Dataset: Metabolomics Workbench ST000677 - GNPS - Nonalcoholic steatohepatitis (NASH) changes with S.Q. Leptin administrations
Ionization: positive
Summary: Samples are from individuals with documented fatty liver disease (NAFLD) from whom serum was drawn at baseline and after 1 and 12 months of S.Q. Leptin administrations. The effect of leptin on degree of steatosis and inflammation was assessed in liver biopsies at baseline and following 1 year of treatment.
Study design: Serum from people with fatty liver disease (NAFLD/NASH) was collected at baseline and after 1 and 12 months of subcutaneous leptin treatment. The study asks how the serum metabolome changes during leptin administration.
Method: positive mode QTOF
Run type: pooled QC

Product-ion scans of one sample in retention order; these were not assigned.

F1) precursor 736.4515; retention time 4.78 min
115.084 (2), 116.143 (32), 184.074 (5), 263.236 (2), 281.244 (2), 403.256 (2), 421.257 (3), 543.478 (2), 547.473 (2), 621.318 (6), 622.313 (4), 623.296 (4), 623.318 (8), 676.433 (2), 701.473 (2), 701.492 (2), 719.494 (4), 736.441 (100)

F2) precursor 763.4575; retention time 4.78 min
143.117 (14), 143.153 (100), 184.068 (4), 282.286 (2), 621.313 (3), 643.274 (6), 643.310 (7), 703.306 (40), 703.430 (2), 721.309 (4), 721.334 (3), 763.456 (63)

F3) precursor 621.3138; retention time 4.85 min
215.144 (1), 223.052 (5), 241.062 (1), 241.195 (1), 243.174 (1), 271.207 (4), 279.115 (6), 297.127 (1), 335.178 (7), 397.061 (2), 433.155 (2), 453.125 (9), 509.188 (30), 565.251 (22), 619.336 (1), 621.313 (100)

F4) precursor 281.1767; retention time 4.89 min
121.028 (4), 122.031 (3), 123.033 (3), 149.022 (64), 150.026 (85), 151.028 (100), 205.086 (4), 206.088 (8), 207.091 (18)

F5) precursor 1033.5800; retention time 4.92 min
413.266 (61), 643.291 (43), 1033.576 (100)

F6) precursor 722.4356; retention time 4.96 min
101.109 (2), 102.091 (1), 102.128 (15), 184.074 (1), 185.087 (1), 444.403 (1), 509.188 (1), 539.454 (1), 539.485 (1), 621.276 (1), 621.310 (5), 621.337 (2), 663.444 (1), 663.472 (2), 705.444 (1), 705.504 (2), 722.432 (100)

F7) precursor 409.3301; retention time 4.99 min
57.072 (4), 71.087 (4), 113.132 (3), 149.023 (87), 150.026 (44), 151.075 (3), 165.092 (3), 167.034 (13), 168.038 (7), 177.094 (2), 251.159 (2), 262.152 (3), 279.157 (5), 280.163 (10), 293.217 (3), 391.338 (4), 392.290 (100), 409.330 (45)

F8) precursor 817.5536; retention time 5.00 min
163.111 (3), 179.106 (8), 184.072 (1), 219.174 (19), 235.166 (1), 308.124 (2), 346.172 (1), 364.189 (2), 470.232 (6), 526.293 (4), 576.274 (4), 582.355 (5), 632.336 (9), 688.399 (19), 744.459 (8), 800.525 (14), 817.552 (100)

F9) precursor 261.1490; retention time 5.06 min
54.987 (4), 80.944 (5), 98.976 (100), 99.976 (12), 139.999 (16), 141.024 (4), 158.991 (15), 159.032 (19), 159.991 (23), 160.035 (15), 201.059 (13), 219.056 (27)

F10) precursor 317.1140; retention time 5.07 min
95.085 (2), 98.978 (2), 128.952 (4), 196.944 (2), 246.190 (1), 256.965 (13), 258.252 (2), 281.251 (3), 317.116 (100)

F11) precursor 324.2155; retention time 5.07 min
86.096 (6), 121.028 (3), 142.121 (2), 149.023 (59), 205.085 (32), 205.114 (2), 263.982 (2), 279.086 (2), 279.160 (51), 289.160 (1), 307.212 (4), 307.249 (7), 324.220 (100)

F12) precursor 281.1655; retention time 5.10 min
121.029 (4), 122.032 (4), 123.033 (5), 149.022 (48), 150.026 (74), 151.028 (100), 205.084 (2), 206.087 (7), 207.092 (17), 281.167 (24)

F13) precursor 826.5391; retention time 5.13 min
149.023 (4), 184.072 (15), 391.282 (7), 419.321 (5), 436.331 (7), 436.348 (2), 549.491 (100), 697.546 (5), 767.449 (4), 808.580 (42), 808.631 (7), 809.501 (13), 809.532 (5)

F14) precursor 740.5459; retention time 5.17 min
184.073 (2), 350.349 (2), 514.444 (2), 515.469 (2), 557.475 (5), 617.415 (4), 638.446 (3), 639.450 (3), 680.579 (2), 681.460 (6), 682.570 (2), 697.529 (15), 698.528 (17), 699.539 (2), 720.518 (2), 721.521 (2), 722.523 (2), 740.538 (100)

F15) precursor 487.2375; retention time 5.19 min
97.073 (4), 147.021 (11), 147.119 (4), 159.016 (2), 165.033 (5), 209.080 (7), 229.008 (2), 301.140 (3), 305.039 (5), 361.093 (11), 362.340 (2), 417.162 (100), 487.244 (74)

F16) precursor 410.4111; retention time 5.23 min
57.081 (2), 59.063 (38), 71.091 (4), 71.099 (3), 114.137 (11), 132.137 (21), 149.024 (29), 150.025 (18), 151.024 (34), 151.042 (6), 167.034 (8), 168.034 (18), 280.163 (10), 393.267 (4), 393.295 (64), 393.363 (9), 410.409 (100)

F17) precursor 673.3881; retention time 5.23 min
59.065 (35), 184.072 (100), 342.022 (6), 613.413 (26), 615.176 (9), 673.381 (63)

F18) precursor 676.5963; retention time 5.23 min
124.998 (3), 184.072 (100), 185.075 (29), 658.539 (7), 674.392 (4)

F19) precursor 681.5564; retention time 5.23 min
59.062 (1), 271.198 (1), 335.180 (1), 453.144 (1), 468.476 (2), 474.466 (1), 492.474 (1), 498.489 (10), 509.180 (3), 565.247 (2), 621.308 (14), 622.323 (1), 622.474 (26), 664.449 (1), 664.476 (1), 676.527 (1), 679.394 (1), 681.551 (100)

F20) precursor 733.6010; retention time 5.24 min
184.072 (24), 675.546 (100), 733.592 (37)

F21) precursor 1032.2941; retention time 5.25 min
412.378 (2), 638.455 (3), 695.000 (2), 695.042 (2), 697.509 (1), 697.534 (5), 698.519 (2), 698.569 (1), 837.469 (3), 838.453 (2), 970.447 (2), 970.505 (2), 972.404 (1), 972.435 (5), 972.483 (3), 997.751 (2), 1032.291 (100)

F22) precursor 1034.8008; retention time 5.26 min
413.253 (3), 413.267 (4), 413.286 (3), 414.266 (5), 514.452 (3), 638.440 (13), 638.461 (4), 638.473 (4), 643.302 (11), 644.292 (11), 644.320 (3), 697.531 (99), 698.566 (4), 1034.796 (100)

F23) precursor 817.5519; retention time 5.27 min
163.112 (2), 179.106 (2), 217.159 (16), 219.174 (73), 260.165 (6), 346.177 (20), 508.283 (2), 564.345 (77), 576.275 (2), 632.334 (26), 688.399 (33), 726.451 (2), 744.460 (23), 782.513 (39), 817.552 (100)

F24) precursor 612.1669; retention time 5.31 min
207.032 (11), 223.063 (27), 265.017 (3), 267.000 (6), 281.049 (95), 297.083 (59), 299.061 (11), 355.071 (88), 371.104 (7), 373.084 (8), 505.088 (2), 595.138 (33), 612.166 (100)

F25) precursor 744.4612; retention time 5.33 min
163.105 (6), 184.072 (78), 219.173 (100), 540.479 (7), 603.545 (11), 632.309 (16), 632.343 (22), 643.338 (7), 648.529 (7), 685.472 (7), 685.512 (10), 688.406 (49), 707.573 (24), 709.565 (5), 723.534 (13), 723.561 (14), 724.552 (17), 744.454 (52)

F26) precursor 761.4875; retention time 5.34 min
184.072 (22), 185.076 (5), 186.076 (2), 219.174 (8), 540.473 (2), 632.334 (3), 664.469 (5), 688.390 (4), 702.563 (18), 703.566 (100), 723.540 (13), 731.525 (7), 744.456 (3)

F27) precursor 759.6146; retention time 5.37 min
184.073 (22), 701.563 (100)

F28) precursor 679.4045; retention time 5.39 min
59.062 (5), 184.073 (11), 185.076 (2), 621.350 (6), 679.399 (100)

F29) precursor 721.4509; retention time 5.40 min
101.107 (64), 184.072 (31), 346.019 (30), 500.474 (57), 500.507 (28), 501.484 (44), 518.492 (76), 519.498 (100), 617.191 (56), 621.334 (44), 622.344 (71), 622.372 (61), 653.447 (75), 664.481 (33), 680.420 (32), 690.971 (28), 691.499 (81), 692.004 (79)

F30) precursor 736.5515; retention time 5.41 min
184.072 (12), 282.279 (2), 595.473 (2), 618.185 (2), 677.475 (2), 678.512 (78), 678.579 (2), 701.604 (2), 719.525 (3), 719.557 (2), 723.547 (2), 736.546 (100)

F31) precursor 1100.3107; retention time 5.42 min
664.460 (6), 664.481 (4), 665.480 (2), 666.479 (1), 697.518 (1), 701.556 (2), 723.541 (45), 724.536 (13), 724.579 (3), 725.538 (3), 775.492 (2), 776.526 (3), 776.559 (1), 1040.435 (3), 1100.301 (100)

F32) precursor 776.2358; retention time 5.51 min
207.032 (2), 221.084 (2), 223.063 (9), 266.999 (7), 281.051 (23), 297.083 (10), 341.019 (20), 355.071 (50), 371.102 (62), 389.112 (6), 415.037 (4), 429.091 (33), 445.122 (37), 503.109 (24), 519.139 (10), 725.169 (2), 741.198 (29), 776.236 (100)

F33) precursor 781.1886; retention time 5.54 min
184.073 (100), 185.075 (16), 356.068 (15), 357.068 (26), 358.071 (18), 359.072 (15), 360.068 (12), 372.106 (18), 373.101 (32), 374.102 (29), 375.101 (18), 432.088 (17), 447.123 (14), 448.118 (19), 449.116 (13), 450.119 (12), 723.554 (13), 746.204 (49)

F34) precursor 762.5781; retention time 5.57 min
184.072 (17), 704.521 (100), 762.583 (72)

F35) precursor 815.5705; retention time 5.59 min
184.072 (14), 219.173 (18), 233.190 (9), 599.508 (6), 609.266 (4), 652.450 (3), 711.534 (7), 712.594 (3), 749.565 (3), 755.434 (3), 756.469 (6), 757.549 (13), 757.588 (5), 798.523 (6), 798.548 (3), 802.555 (3), 804.550 (2), 815.571 (100)

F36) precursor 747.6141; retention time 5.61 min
184.072 (36), 689.561 (96), 729.603 (3), 747.606 (100)

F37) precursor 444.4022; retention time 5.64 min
71.087 (3), 121.100 (7), 139.111 (12), 167.105 (3), 185.116 (100), 203.126 (5), 297.242 (10), 315.255 (20), 427.380 (91), 444.405 (26)

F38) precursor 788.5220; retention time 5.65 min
184.073 (14), 730.541 (100), 788.515 (10)

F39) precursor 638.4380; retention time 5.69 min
88.112 (7), 223.054 (3), 271.210 (3), 279.114 (3), 335.178 (5), 453.123 (2), 509.189 (13), 509.211 (3), 565.255 (14), 621.312 (100), 638.439 (44)

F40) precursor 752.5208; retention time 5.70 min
146.981 (2), 547.474 (3), 569.457 (12), 693.452 (17), 750.126 (1), 752.525 (100)

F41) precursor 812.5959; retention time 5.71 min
184.073 (13), 752.523 (4), 754.541 (100), 812.600 (55)

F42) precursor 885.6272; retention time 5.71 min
100.114 (27), 101.114 (19), 102.130 (30), 184.073 (37), 219.180 (23), 449.136 (24), 644.486 (34), 753.526 (39), 754.513 (26), 754.555 (31), 798.556 (21), 802.542 (22), 803.536 (65), 803.566 (16), 825.481 (33), 827.524 (100), 827.592 (44), 827.665 (22)

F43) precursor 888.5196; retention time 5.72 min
184.072 (4), 610.344 (8), 611.531 (7), 611.551 (3), 628.535 (9), 628.557 (3), 803.531 (2), 803.567 (4), 806.515 (100), 828.492 (10), 828.528 (4), 830.544 (5), 830.568 (12), 871.581 (5), 888.519 (86)

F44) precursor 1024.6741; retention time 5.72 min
264.270 (5), 502.500 (5), 520.509 (46), 538.521 (10), 682.567 (5), 700.572 (2), 752.531 (1), 844.620 (12), 862.631 (5), 862.666 (1), 1006.674 (53), 1024.686 (100)

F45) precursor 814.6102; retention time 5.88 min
184.073 (11), 756.556 (100), 814.610 (28)

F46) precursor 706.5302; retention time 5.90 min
124.999 (3), 184.073 (100), 185.076 (48), 186.077 (39), 187.079 (5), 688.571 (5), 704.338 (3)

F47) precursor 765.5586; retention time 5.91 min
184.074 (19), 542.498 (3), 580.512 (3), 580.546 (7), 624.509 (5), 704.584 (4), 707.562 (2), 707.587 (12), 725.549 (9), 726.574 (6), 727.559 (9), 728.546 (2), 730.530 (2), 734.549 (3), 756.563 (8), 757.556 (10), 757.597 (2), 765.566 (100)

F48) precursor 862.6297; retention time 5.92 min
264.269 (21), 282.279 (3), 490.501 (2), 502.501 (13), 504.518 (2), 520.511 (87), 538.520 (20), 682.564 (6), 700.581 (2), 804.561 (2), 844.619 (100), 862.630 (94)

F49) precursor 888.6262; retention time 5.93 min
184.072 (7), 341.301 (5), 342.309 (3), 627.540 (18), 628.540 (100), 757.580 (2), 830.571 (90)

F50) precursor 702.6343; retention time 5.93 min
125.001 (2), 184.073 (100), 185.075 (14), 685.563 (10)

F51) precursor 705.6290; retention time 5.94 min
124.999 (5), 184.072 (100), 185.075 (57), 186.077 (31), 687.574 (13), 703.334 (7)

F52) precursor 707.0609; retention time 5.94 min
124.999 (4), 184.072 (100), 185.076 (49), 186.076 (43), 187.081 (7), 688.580 (5), 704.332 (2), 704.571 (2), 704.602 (4)

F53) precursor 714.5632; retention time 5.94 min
184.072 (25), 502.497 (2), 542.492 (14), 573.488 (60), 666.486 (27), 703.578 (100), 704.590 (4)

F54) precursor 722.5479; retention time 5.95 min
184.074 (1), 280.263 (1), 462.805 (1), 502.501 (6), 520.507 (6), 520.553 (1), 682.459 (2), 693.015 (6), 705.481 (1), 720.265 (1), 722.553 (100)

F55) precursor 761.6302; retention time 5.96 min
184.072 (20), 703.579 (100), 761.619 (32)

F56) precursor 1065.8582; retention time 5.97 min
184.074 (13), 666.498 (9), 703.582 (100), 704.600 (4), 725.557 (71), 726.578 (3), 1065.856 (48)

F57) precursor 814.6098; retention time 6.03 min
184.073 (12), 756.558 (100), 814.604 (34)

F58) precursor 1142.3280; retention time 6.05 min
568.510 (4), 719.453 (2), 725.559 (31), 726.525 (2), 726.563 (4), 726.596 (2), 751.567 (14), 752.574 (3), 766.518 (4), 778.518 (3), 778.552 (5), 779.531 (2), 802.535 (4), 803.546 (3), 804.549 (4), 804.584 (3), 806.576 (3), 1142.323 (100)

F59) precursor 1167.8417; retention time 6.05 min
621.502 (1), 666.471 (3), 667.503 (2), 725.562 (26), 726.569 (4), 743.470 (2), 745.482 (2), 751.579 (11), 752.583 (2), 766.551 (2), 769.480 (2), 778.523 (2), 802.527 (8), 804.554 (16), 805.559 (2), 828.552 (15), 1164.154 (2), 1167.832 (100)

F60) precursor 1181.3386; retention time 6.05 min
692.495 (2), 693.490 (2), 725.570 (3), 726.555 (2), 728.531 (2), 751.576 (8), 751.605 (3), 752.577 (7), 778.542 (16), 779.522 (2), 782.583 (2), 802.539 (12), 804.552 (17), 805.558 (5), 828.546 (7), 828.583 (2), 829.563 (2), 1181.324 (100)

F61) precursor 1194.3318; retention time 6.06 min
621.488 (2), 719.458 (1), 725.564 (1), 745.462 (1), 745.488 (2), 751.572 (2), 752.560 (1), 778.537 (14), 779.534 (3), 802.541 (12), 803.535 (3), 804.553 (40), 805.562 (5), 806.567 (2), 828.556 (16), 829.561 (2), 854.584 (1), 1194.330 (100)

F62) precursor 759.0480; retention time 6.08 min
124.999 (4), 184.073 (100), 185.076 (25), 186.077 (12), 692.496 (3), 707.474 (4), 735.589 (3), 736.052 (3), 751.579 (14), 756.556 (3), 759.048 (9)

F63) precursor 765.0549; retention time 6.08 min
184.072 (30), 337.276 (5), 542.496 (8), 568.507 (7), 621.474 (6), 621.495 (6), 623.508 (64), 624.508 (28), 666.475 (13), 692.505 (21), 706.539 (84), 707.547 (30), 719.448 (7), 725.561 (100), 726.562 (8), 745.478 (11), 751.573 (90), 765.053 (63)

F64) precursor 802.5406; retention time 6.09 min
184.072 (5), 219.175 (2), 220.179 (1), 597.500 (1), 619.470 (11), 743.464 (11), 744.559 (33), 802.544 (100)

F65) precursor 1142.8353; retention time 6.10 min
666.466 (1), 692.488 (1), 692.516 (2), 693.499 (2), 725.560 (11), 726.546 (1), 728.524 (1), 745.481 (1), 751.571 (49), 752.580 (17), 753.588 (1), 778.532 (8), 778.586 (2), 779.556 (1), 804.550 (12), 805.543 (2), 805.574 (3), 1142.844 (100)

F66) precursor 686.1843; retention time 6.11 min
149.021 (2), 207.030 (3), 223.062 (7), 266.996 (5), 279.158 (2), 281.051 (18), 297.085 (10), 341.018 (3), 355.072 (50), 371.102 (31), 373.083 (3), 391.283 (6), 429.089 (14), 447.094 (2), 669.156 (3), 669.180 (1), 686.181 (100)

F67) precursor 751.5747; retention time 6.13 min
568.509 (14), 692.503 (24), 749.183 (1), 751.577 (100)

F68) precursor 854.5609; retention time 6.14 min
343.018 (6), 355.072 (12), 356.072 (11), 357.070 (23), 358.071 (8), 359.068 (7), 371.103 (9), 372.104 (8), 373.101 (18), 374.102 (7), 375.101 (5), 431.091 (9), 447.121 (10), 449.122 (6), 671.507 (10), 795.502 (11), 819.216 (25), 854.572 (100)

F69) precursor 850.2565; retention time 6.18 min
221.083 (1), 223.063 (4), 266.999 (4), 281.050 (10), 297.083 (4), 341.018 (10), 355.070 (39), 371.102 (33), 389.112 (1), 415.038 (2), 429.090 (17), 445.121 (22), 463.132 (1), 503.106 (7), 519.141 (4), 577.127 (3), 815.215 (20), 850.255 (100)

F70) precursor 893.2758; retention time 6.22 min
184.074 (6), 623.530 (2), 806.576 (100), 821.600 (3), 834.614 (2), 893.263 (3)

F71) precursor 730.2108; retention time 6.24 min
124.999 (3), 184.073 (100), 185.076 (7)

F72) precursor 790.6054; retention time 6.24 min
184.073 (31), 649.520 (4), 732.556 (100)

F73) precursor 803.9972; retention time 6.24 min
124.999 (4), 146.983 (4), 184.072 (89), 185.074 (9), 413.258 (4), 472.249 (4), 599.520 (6), 621.485 (67), 721.478 (2), 745.411 (2), 745.478 (77), 745.587 (3), 782.571 (94), 783.571 (100), 784.583 (41), 784.636 (3), 801.976 (12), 802.021 (3)

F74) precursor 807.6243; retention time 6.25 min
86.097 (3), 125.000 (8), 184.073 (100), 184.961 (3), 185.075 (41), 496.341 (3), 497.344 (4), 624.510 (3), 805.004 (21)
